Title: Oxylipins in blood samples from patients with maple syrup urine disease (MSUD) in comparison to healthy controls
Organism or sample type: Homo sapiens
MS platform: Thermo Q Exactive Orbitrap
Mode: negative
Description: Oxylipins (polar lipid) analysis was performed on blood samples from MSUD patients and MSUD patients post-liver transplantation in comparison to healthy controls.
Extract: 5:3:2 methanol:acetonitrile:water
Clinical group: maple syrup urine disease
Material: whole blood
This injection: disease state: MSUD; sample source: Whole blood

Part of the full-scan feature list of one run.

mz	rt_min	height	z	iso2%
131.035	1.79	4.7e5	-	-
147.067	1.79	4.3e5	-	-
176.082	1.79	4.3e5	-	-
175.062	1.79	4.1e5	-	-
149.046	1.79	3.7e5	-	-
197.092	1.79	3.6e5	-	-
189.077	1.79	3.5e5	-	-
236.104	1.79	3.3e5	-	-
171.067	1.79	3.3e5	-	-
222.088	1.79	3.3e5	-	-
160.051	1.79	2.5e5	-	-
105.044	1.79	2.5e5	-	-
187.062	1.79	2.2e5	-	-
146.035	1.79	2.2e5	-	-
165.077	1.79	2.2e5	-	-
202.098	1.79	1.7e5	-	-
191.057	1.79	1.7e5	-	-
216.089	1.79	1.5e5	-	-
173.046	1.79	1.4e5	-	-
190.073	1.79	1.3e5	-	-
458.161	1.79	1.1e5	-	-
162.077	1.79	1.1e5	-	-
181.072	1.79	9.8e4	-	-
137.054	1.79	8.3e4	-	-
140.034	1.79	7.7e4	-	-
172.051	1.79	7.0e4	-	-
183.067	1.79	6.8e4	-	-
207.113	1.79	6.7e4	-	-
225.089	1.79	5.5e4	-	-
243.100	1.79	5.3e4	-	-
217.109	1.79	3.8e5	-	-
191.093	1.79	3.4e5	-	-
134.071	1.79	2.0e5	-	-
137.046	1.79	1.6e5	-	-
149.082	1.79	7.1e4	-	-
506.218	1.79	6.0e4	-	-
192.928	1.80	2.8e5	-	-
369.022	1.80	5.9e4	-	-
188.082	1.80	2.1e5	-	-
103.013	1.80	8.5e4	-	-
112.998	1.80	7.1e4	-	-
231.931	1.80	5.9e4	-	-
205.109	1.81	3.7e5	-	-
203.093	1.81	3.4e5	-	-
157.051	1.81	3.1e5	-	-
165.055	1.81	2.7e5	-	-
229.109	1.81	1.9e5	-	-
201.078	1.81	1.8e5	-	-
202.073	1.81	1.6e5	-	-
161.082	1.81	1.5e5	-	-
172.062	1.81	1.2e5	-	-
198.078	1.81	1.2e5	-	-
231.125	1.81	1.1e5	-	-
142.040	1.81	1.0e5	-	-
249.136	1.81	1.0e5	-	-
214.073	1.81	9.2e4	-	-
133.059	1.81	7.8e4	-	-
184.062	1.81	6.9e4	-	-
343.973	1.81	6.4e4	-	-
229.083	1.81	6.1e4	-	-
258.136	1.81	5.6e4	-	-
133.051	1.82	3.7e5	-	-
158.071	1.82	8.4e4	-	-
162.030	1.82	6.5e4	-	-
212.094	1.82	6.4e4	-	-
160.975	1.82	1.6e5	-	-
391.104	1.83	8.0e4	-	-
244.120	1.83	1.1e5	-	-
207.125	1.83	5.6e4	-	-
210.077	1.84	3.0e5	-	-
147.920	1.84	1.9e5	-	-
148.918	1.84	1.4e5	-	-
195.066	1.84	8.2e4	-	-
146.922	1.84	3.5e5	-	-
136.891	1.84	1.0e5	-	-
208.953	1.84	5.9e4	-	-
375.120	1.85	2.3e5	-	-
317.114	1.85	2.1e5	-	-
186.078	1.85	1.8e5	-	-
219.125	1.85	1.3e5	-	-
183.897	1.85	8.5e4	-	-
146.054	1.85	5.6e4	-	-
118.926	1.86	2.6e5	-	-
194.923	1.86	1.1e5	-	-
155.902	1.86	5.2e4	-	-
226.018	1.86	1.4e5	-	-
136.893	1.86	1.1e5	-	-
323.885	1.86	9.2e4	-	-
479.190	1.86	5.7e4	-	-
172.097	1.86	5.5e4	-	-
387.121	1.87	8.9e4	-	-
208.061	1.87	5.6e4	-	-
385.169	1.88	1.5e5	-	-
490.187	1.88	1.7e5	-	-
377.136	1.88	1.4e5	-	-
544.198	1.88	1.0e5	-	-
139.907	1.88	8.0e4	-	-
212.979	1.88	7.0e4	-	-
478.187	1.89	2.2e5	-	-
550.208	1.89	1.6e5	-	-
532.197	1.89	1.4e5	-	-
562.208	1.89	9.2e4	-	-
588.224	1.89	8.8e4	-	-
443.920	1.89	7.3e4	-	-
476.171	1.90	1.4e5	-	-
331.133	1.90	1.2e5	-	-
154.897	1.90	9.3e4	-	-
606.235	1.90	6.7e4	-	-
275.151	1.90	5.7e4	-	-
197.081	1.90	2.1e5	-	-
197.807	1.91	8.2e4	-	-
160.935	1.91	2.5e5	-	-
172.990	1.91	8.7e4	-	-
195.810	1.91	6.3e4	-	-
182.899	1.91	5.7e4	-	-
546.213	1.92	1.6e5	1	-
457.091	1.92	1.4e5	-	-
315.135	1.92	1.0e5	-	-
443.077	1.92	1.0e5	-	-
648.199	1.92	7.7e4	-	-
590.240	1.92	7.3e4	-	-
417.084	1.92	6.4e4	-	-
459.051	1.92	5.6e4	-	-
505.206	1.93	5.7e4	-	-
270.078	1.93	4.2e5	1	-
131.035	1.93	2.0e5	-	-
260.050	1.93	1.3e5	-	-
389.136	1.93	1.2e5	-	-
456.179	1.93	8.6e4	-	-
564.224	1.93	8.3e4	-	-
316.071	1.93	5.3e4	-	-
114.933	1.94	4.0e5	-	-
166.923	1.94	1.9e5	-	-
332.049	1.94	1.1e5	-	-
144.011	1.94	5.5e4	-	-
204.086	1.94	7.7e4	-	-
174.886	1.94	5.8e4	-	-
175.097	1.95	1.9e5	-	-
696.772	1.95	6.9e4	-	-
504.203	1.96	2.4e5	-	-
317.114	1.96	3.2e5	1	-
469.139	1.96	1.3e5	-	-
163.839	1.96	1.1e5	-	-
156.011	1.96	1.0e5	-	-
136.931	1.96	9.9e4	-	-
160.039	1.96	7.9e4	-	-
116.938	1.96	6.4e4	-	-
485.167	1.96	5.5e4	-	-
116.923	1.97	6.1e4	-	-
216.853	1.97	5.3e4	-	-
232.994	1.97	2.1e5	-	-
274.112	1.97	1.3e5	-	-
146.982	1.97	7.2e4	-	-
248.133	1.97	7.1e4	-	-
159.938	1.97	6.6e4	-	-
172.116	1.97	6.4e4	-	-
556.196	1.97	6.1e4	-	-
134.893	1.98	2.6e5	-	-
518.219	1.98	1.5e5	-	-
199.006	1.98	1.0e5	-	-
216.106	1.98	8.3e4	-	-
120.011	1.98	6.4e4	-	-
538.185	1.98	1.7e5	-	-
255.114	1.99	1.1e5	-	-
165.836	1.99	1.1e5	-	-
403.234	1.99	7.3e4	-	-
185.042	1.99	5.2e4	-	-
273.125	2.00	1.5e5	-	-
632.205	2.00	7.0e4	-	-
228.087	2.00	1.4e5	-	-
521.169	2.00	9.0e4	-	-
152.034	2.01	3.5e5	-	-
118.931	2.01	9.3e4	-	-
116.931	2.01	6.2e4	-	-
154.989	2.01	5.7e4	-	-
450.192	2.03	8.4e4	-	-
510.182	2.03	7.6e4	-	-
245.097	2.03	6.5e4	-	-
617.738	2.04	3.1e5	2	-
198.022	2.04	2.4e5	-	-
306.060	2.04	1.0e5	-	-
177.040	2.04	8.9e4	-	-
343.140	2.05	2.7e5	1	-
362.042	2.05	1.7e5	-	-
330.033	2.05	8.4e4	-	-
134.060	2.05	7.4e4	-	-
550.146	2.05	7.2e4	-	-
352.014	2.05	5.7e4	-	-
333.111	2.05	5.7e4	-	-
219.027	2.05	1.7e5	-	-
558.143	2.05	1.6e5	-	-
107.049	2.05	7.1e4	-	-
648.242	2.05	5.5e4	-	-
520.197	2.05	5.3e4	-	-
207.051	2.06	1.3e5	-	-
307.080	2.06	1.0e5	-	-
315.099	2.06	1.0e5	-	-
560.101	2.06	7.3e4	-	-
516.096	2.06	5.6e4	-	-
328.059	2.07	1.5e5	-	-
